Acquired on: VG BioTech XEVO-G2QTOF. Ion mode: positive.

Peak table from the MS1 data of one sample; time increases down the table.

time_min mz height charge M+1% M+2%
4.84 141.957 2.2e2 - - -
4.84 130.006 2.1e2 - - -
4.84 153.126 1.8e2 - - -
4.84 510.183 1.8e2 - - -
4.84 741.411 1.6e2 - - -
4.84 141.123 1.2e2 - - -
4.84 919.483 2.4e2 - - -
4.85 112.017 3.9e2 - - -
4.85 128.953 3.1e2 - - -
4.85 155.106 2.2e2 - - -
4.85 197.116 1.6e2 - - -
4.85 835.303 2.2e2 - - -
4.85 565.203 1.9e2 - - -
4.85 203.126 1.8e2 - - -
4.85 102.010 1.8e2 - - -
4.85 209.150 1.5e2 - - -
4.85 762.269 1.5e2 - - -
4.85 878.154 1.2e2 - - -
4.85 562.406 3.0e2 1 24 -
4.85 569.246 1.3e2 - - -
4.86 819.264 3.9e2 1 33 -
4.86 690.222 3.1e2 1 53 -
4.86 431.313 2.8e2 - - -
4.86 595.374 2.0e2 - - -
4.86 186.951 1.9e2 - - -
4.86 572.274 1.2e2 - - -
4.87 592.299 2.8e2 - - -
4.87 593.365 2.1e2 - - -
4.87 169.981 2.4e2 - - -
4.87 211.129 1.7e2 - - -
4.87 181.124 1.3e2 - - -
4.87 565.189 1.2e2 - - -
4.90 594.400 2.1e2 - - -
4.90 113.963 1.9e2 - - -
4.90 127.036 1.8e2 - - -
4.90 578.369 1.3e2 - - -
4.91 777.257 2.8e2 - - -
4.91 1065.553 2.6e2 1 53 -
4.91 1182.605 1.9e2 - - -
4.91 1182.576 1.6e2 - - -
4.91 650.185 1.5e2 - - -
4.91 398.201 1.3e2 - - -
4.92 439.189 2.6e2 - - -
4.92 577.387 2.4e2 - - -
4.92 740.437 2.1e2 - - -
4.92 651.203 2.1e2 - - -
4.92 611.183 1.8e2 - - -
4.92 483.200 1.6e2 - - -
4.92 309.113 1.5e2 - - -
4.92 627.174 1.3e2 - - -
4.92 190.956 1.3e2 - - -
4.92 649.330 1.2e2 - - -
4.93 1065.513 1.4e2 - - -
4.93 191.144 3.1e2 - - -
4.93 457.209 2.7e2 - - -
4.94 163.043 2.2e2 - - -
4.94 191.138 2.0e2 - - -
4.94 163.056 1.3e2 - - -
4.95 163.037 3.0e2 - - -
4.95 1066.537 1.5e2 - - -
4.95 97.029 1.3e2 - - -
4.96 740.430 3.4e2 - - -
4.96 625.761 2.9e2 2 108 -
4.96 195.137 2.3e2 - - -
4.96 163.060 2.3e2 - - -
4.96 610.161 2.2e2 - - -
4.96 145.050 1.9e2 - - -
4.96 127.040 1.6e2 - - -
4.96 102.012 1.4e2 - - -
4.97 295.107 2.7e2 1 28 -
4.97 199.988 1.7e2 - - -
4.97 133.101 1.4e2 - - -
4.97 149.930 1.3e2 - - -
4.97 156.967 1.3e2 - - -
4.97 139.988 1.2e2 - - -
4.98 295.101 3.2e2 - - -
4.98 186.952 2.1e2 - - -
4.98 85.028 1.7e2 - - -
4.98 581.414 1.3e2 - - -
4.99 154.988 2.2e2 - - -
4.99 110.017 1.9e2 - - -
4.99 545.233 1.5e2 - - -
5.00 184.988 2.4e2 - - -
5.00 805.286 1.3e2 - - -
5.01 416.353 3.3e2 - - -
5.01 110.023 1.8e2 - - -
5.04 128.950 2.8e2 - - -
5.04 182.985 2.6e2 - - -
5.04 171.993 2.4e2 - - -
5.04 184.983 1.5e2 - - -
5.04 743.429 1.5e2 - - -
5.05 578.386 1.9e2 - - -
5.05 130.008 1.7e2 - - -
5.05 397.681 1.7e2 - - -
5.05 628.181 1.3e2 - - -
5.06 112.018 3.6e2 - - -
5.06 743.456 3.0e2 - - -
5.06 906.498 2.6e2 - - -
5.06 417.341 2.5e2 - - -
5.06 186.960 2.3e2 - - -
5.06 511.205 1.3e2 - - -
5.07 604.255 1.8e2 - - -
5.07 551.227 1.4e2 - - -
5.08 740.407 2.0e2 - - -
5.10 725.386 4.2e2 - - -
5.10 1216.465 1.8e2 - - -
5.10 529.196 1.7e2 - - -
5.10 187.060 1.5e2 - - -
5.11 635.215 3.5e2 - - -
5.11 529.212 1.8e2 - - -
5.11 615.187 1.6e2 - - -
5.11 127.034 1.3e2 - - -
5.13 547.200 2.2e2 - - -
5.13 761.120 1.5e2 - - -
5.13 740.432 1.2e2 - - -
5.14 569.231 2.8e2 - - -
5.18 550.200 3.1e2 - - -
5.18 493.189 2.8e2 - - -
5.18 549.209 2.4e2 - - -
5.18 765.148 1.9e2 - - -
5.18 537.218 1.6e2 - - -
5.20 763.119 3.4e2 - - -
5.20 463.168 2.6e2 - - -
5.20 483.196 2.1e2 - - -
5.20 765.120 1.9e2 - - -
5.20 549.220 1.8e2 - - -
5.20 157.121 1.2e2 - - -
5.22 591.131 2.3e2 - - -
5.22 190.957 1.8e2 - - -
5.22 135.116 1.6e2 - - -
5.22 225.148 1.6e2 - - -
5.22 153.130 1.4e2 - - -
5.24 1119.361 2.1e2 - - -
5.24 590.277 1.8e2 - - -
5.24 493.169 1.6e2 - - -
5.24 513.214 2.2e2 - - -
5.24 196.136 1.8e2 - - -
5.24 130.011 1.7e2 - - -
5.26 612.186 4.0e2 - - -
5.26 495.208 2.7e2 1 51 -
5.26 1119.342 1.5e2 - - -
5.27 396.214 3.9e2 - - -
5.27 761.283 2.5e2 - - -
5.27 528.193 1.4e2 - - -
5.28 579.381 2.4e2 - - -
5.28 279.648 2.2e2 - - -
5.32 818.267 2.4e2 - - -
5.32 597.191 2.3e2 - - -
5.32 625.180 1.8e2 - - -
5.32 163.035 1.3e2 - - -
5.33 447.305 3.2e2 - - -
5.33 626.174 2.6e2 - - -
5.33 529.223 2.3e2 - - -
5.33 527.177 1.9e2 - - -
5.34 529.205 3.6e2 1 27 -
5.34 747.144 3.0e2 - - -
5.34 632.181 2.8e2 - - -
5.34 703.103 1.8e2 - - -
5.34 630.271 1.7e2 - - -
5.34 453.275 1.5e2 - - -
5.36 453.266 2.6e2 - - -
5.36 529.195 2.2e2 - - -
5.36 308.088 1.2e2 - - -
5.37 573.145 3.0e2 - - -
5.37 745.131 2.1e2 - - -
5.37 211.170 1.2e2 - - -
5.38 651.200 1.9e2 - - -
5.38 167.141 1.7e2 - - -
5.38 552.223 1.2e2 - - -
5.40 553.249 2.5e2 - - -
5.41 185.154 3.5e2 - - -
5.41 149.131 1.8e2 - - -
5.41 102.034 1.5e2 - - -
5.43 155.107 3.7e2 - - -
5.43 648.406 3.3e2 - - -
5.43 169.978 2.5e2 - - -
5.43 547.199 2.1e2 - - -
5.43 139.990 1.5e2 - - -
5.43 625.144 1.2e2 - - -
5.43 903.486 1.2e2 - - -
5.44 147.931 2.0e2 - - -
5.44 579.395 1.8e2 - - -
5.44 171.991 1.5e2 - - -
5.44 188.961 1.5e2 - - -
5.45 154.990 2.1e2 - - -
5.45 545.207 1.6e2 - - -
5.45 579.184 3.9e2 1 44 -
5.45 184.985 2.5e2 - - -
5.46 128.950 2.6e2 - - -
5.46 213.146 1.8e2 - - -
5.47 552.253 2.3e2 - - -
5.47 90.506 1.6e2 - - -
5.47 608.161 1.2e2 - - -
5.48 153.129 2.3e2 - - -
5.48 278.639 1.3e2 - - -
5.49 513.236 4.0e2 - - -
5.49 435.259 2.6e2 - - -
5.49 453.264 2.6e2 - - -
5.49 510.170 2.5e2 - - -
5.49 436.253 2.3e2 - - -
